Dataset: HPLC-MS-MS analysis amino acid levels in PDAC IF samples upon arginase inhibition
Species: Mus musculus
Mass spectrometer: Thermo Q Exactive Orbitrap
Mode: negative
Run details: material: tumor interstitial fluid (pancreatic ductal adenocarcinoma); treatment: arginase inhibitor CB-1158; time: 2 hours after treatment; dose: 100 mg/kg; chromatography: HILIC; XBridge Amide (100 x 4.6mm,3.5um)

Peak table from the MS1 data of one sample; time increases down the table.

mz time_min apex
216.9538 6.17 9.1e4
220.7669 6.17 7.8e4
242.1167 6.17 6.2e4
80.9139 6.17 5.4e4
286.9777 6.17 4.9e4
254.9816 6.17 4.4e4
226.7609 6.17 3.7e4
166.0511 6.19 5.2e5
136.8917 6.19 2.8e5
266.1608 6.19 1.7e5
178.8443 6.19 1.3e5
140.9194 6.19 1.2e5
142.9173 6.19 1.2e5
176.9049 6.19 7.7e4
174.9069 6.19 7.4e4
263.0588 6.19 5.3e4
83.0506 6.19 3.6e4
140.9866 6.19 3.4e4
120.0166 6.19 3.0e4
283.1916 6.22 6.1e5
261.0437 6.22 5.8e5
467.3017 6.22 3.2e5
451.1526 6.22 1.9e5
178.8154 6.22 1.8e5
165.0194 6.22 1.7e5
487.1480 6.22 1.4e5
176.8174 6.22 1.1e5
135.8949 6.22 9.7e4
273.1708 6.22 7.5e4
180.8131 6.22 7.0e4
128.0177 6.22 6.5e4
112.9225 6.22 5.5e4
303.1272 6.22 5.2e4
138.9876 6.22 5.0e4
181.0871 6.22 4.9e4
89.0478 6.22 4.1e4
391.9781 6.22 3.5e4
141.0625 6.22 3.2e4
181.0350 6.22 2.9e4
180.0418 6.22 2.9e4
